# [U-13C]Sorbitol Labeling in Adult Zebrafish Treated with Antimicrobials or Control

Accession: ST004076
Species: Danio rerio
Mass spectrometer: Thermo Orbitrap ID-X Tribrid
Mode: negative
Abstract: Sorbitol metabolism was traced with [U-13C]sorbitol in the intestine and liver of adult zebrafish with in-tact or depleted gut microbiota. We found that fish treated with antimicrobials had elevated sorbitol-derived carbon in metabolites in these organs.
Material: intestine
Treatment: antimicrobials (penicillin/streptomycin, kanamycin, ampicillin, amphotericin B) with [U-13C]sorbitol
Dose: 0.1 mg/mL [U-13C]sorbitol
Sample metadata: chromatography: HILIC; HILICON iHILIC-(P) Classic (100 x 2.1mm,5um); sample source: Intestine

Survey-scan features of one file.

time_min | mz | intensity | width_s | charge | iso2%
13.42 | 222.943 | 4.7e3 | 5 | - | -
13.43 | 222.941 | 8.6e3 | 7 | - | -
13.43 | 174.974 | 5.3e3 | 7 | - | -
13.43 | 159.966 | 4.7e3 | 7 | - | -
13.43 | 174.999 | 4.6e3 | 18 | - | -
13.43 | 73.030 | 4.2e3 | 7 | - | -
13.44 | 506.844 | 3.0e4 | 7 | 1 | 27
13.44 | 562.766 | 1.2e4 | 6 | - | -
13.44 | 255.971 | 9.5e3 | 11 | 1 | -
13.44 | 544.800 | 6.6e3 | 7 | - | -
13.45 | 464.789 | 4.0e4 | 7 | - | -
13.45 | 184.985 | 2.7e4 | 7 | - | -
13.45 | 428.831 | 1.0e4 | 8 | - | -
13.45 | 184.987 | 8.5e3 | 8 | - | -
13.45 | 256.950 | 7.5e3 | 18 | - | -
13.45 | 320.919 | 4.8e3 | 3 | - | -
13.45 | 426.833 | 7.1e4 | 7 | - | -
13.45 | 176.961 | 5.1e4 | 12 | - | -
13.45 | 119.037 | 9.8e3 | 7 | - | -
13.45 | 446.823 | 7.3e3 | 9 | - | -
13.45 | 308.900 | 5.8e3 | 10 | - | -
13.46 | 78.959 | 1.1e5 | 10 | - | -
13.46 | 466.787 | 7.7e3 | 7 | - | -
13.46 | 162.983 | 6.4e3 | 3 | - | -
13.47 | 388.877 | 1.1e5 | 9 | 1 | 6
13.47 | 256.947 | 1.2e4 | 15 | - | -
13.47 | 157.998 | 5.2e3 | 4 | - | -
13.47 | 348.846 | 4.7e3 | 10 | - | -
13.48 | 173.423 | 7.9e3 | 15 | - | -
13.48 | 434.948 | 7.5e3 | 8 | - | -
13.48 | 158.995 | 6.1e4 | 2 | 1 | -
13.48 | 141.013 | 8.0e3 | 4 | - | -
13.48 | 173.424 | 6.9e3 | 10 | - | -
13.49 | 214.919 | 5.3e3 | 11 | - | -
13.50 | 294.963 | 5.7e3 | 4 | - | -
13.51 | 350.922 | 1.5e5 | 11 | 1 | 2
13.51 | 194.937 | 2.5e4 | 7 | - | -
13.51 | 330.870 | 1.1e4 | 6 | - | -
13.51 | 174.978 | 5.2e3 | 10 | - | -
13.51 | 546.793 | 4.9e3 | 6 | - | -
13.52 | 214.912 | 2.5e4 | 11 | - | -
13.52 | 310.882 | 1.9e4 | 8 | - | -
13.52 | 310.880 | 1.7e4 | 6 | - | -
13.52 | 348.836 | 1.6e4 | 5 | - | -
13.52 | 141.012 | 1.4e4 | 5 | - | -
13.52 | 212.908 | 1.0e4 | 9 | - | -
13.52 | 386.792 | 6.4e3 | 5 | - | -
13.52 | 232.895 | 6.1e3 | 5 | - | -
13.52 | 125.900 | 4.8e3 | 5 | - | -
13.52 | 157.028 | 4.7e3 | 4 | - | -
13.52 | 174.951 | 4.0e4 | 3 | - | -
13.52 | 174.947 | 7.2e3 | 12 | - | -
13.52 | 278.929 | 6.3e3 | 9 | - | -
13.52 | 332.872 | 5.9e3 | 9 | - | -
13.53 | 448.815 | 1.5e4 | 8 | - | -
13.53 | 294.960 | 1.5e4 | 7 | - | -
13.53 | 490.871 | 9.2e3 | 7 | - | -
13.53 | 98.956 | 8.4e3 | 4 | - | -
13.53 | 310.937 | 7.1e3 | 2 | - | -
13.53 | 292.914 | 4.4e3 | 8 | - | -
13.54 | 336.971 | 3.8e4 | 8 | 1 | 12
13.54 | 392.893 | 3.7e4 | 9 | - | -
13.54 | 272.924 | 3.4e4 | 7 | - | -
13.54 | 194.939 | 1.2e4 | 8 | - | -
13.54 | 332.862 | 1.1e4 | 7 | - | -
13.54 | 232.893 | 1.0e4 | 6 | - | -
13.54 | 314.896 | 8.6e3 | 6 | - | -
13.54 | 201.027 | 8.1e3 | 5 | - | -
13.54 | 370.818 | 7.1e3 | 5 | - | -
13.54 | 392.938 | 7.0e3 | 9 | - | -
13.54 | 212.907 | 6.8e3 | 4 | - | -
13.54 | 278.932 | 4.2e3 | 5 | - | -
13.55 | 98.956 | 1.2e4 | 9 | - | -
13.55 | 99.008 | 6.6e3 | 4 | - | -
13.55 | 79.957 | 6.2e3 | 4 | - | -
13.55 | 180.032 | 5.1e3 | 9 | - | -
13.55 | 123.903 | 4.2e3 | 8 | - | -
13.55 | 162.940 | 4.0e3 | 10 | - | -
13.56 | 174.961 | 8.6e4 | 11 | - | -
13.56 | 216.919 | 1.3e4 | 6 | - | -
13.56 | 174.962 | 6.8e4 | 9 | - | -
13.56 | 174.953 | 4.4e4 | 2 | - | -
13.56 | 272.927 | 2.2e4 | 4 | - | -
13.56 | 410.859 | 2.1e4 | 9 | - | -
13.56 | 296.914 | 1.0e4 | 9 | - | -
13.56 | 314.899 | 6.3e3 | 6 | - | -
13.56 | 127.002 | 6.2e3 | 5 | - | -
13.57 | 196.934 | 6.3e3 | 4 | - | -
13.58 | 174.959 | 7.3e4 | 12 | 1 | -
13.58 | 178.965 | 9.1e3 | 8 | - | -
13.58 | 200.947 | 6.3e3 | 10 | - | -
13.58 | 240.992 | 6.0e3 | 10 | - | -
13.58 | 414.875 | 5.2e3 | 6 | - | -
13.58 | 354.844 | 4.1e3 | 6 | - | -
13.59 | 238.994 | 9.0e4 | 8 | - | -
13.59 | 178.963 | 2.5e4 | 7 | - | -
13.59 | 298.922 | 7.1e3 | 5 | - | -
13.59 | 216.921 | 6.6e3 | 7 | - | -
13.59 | 316.891 | 5.5e3 | 4 | - | -
13.59 | 196.983 | 4.7e3 | 7 | - | -
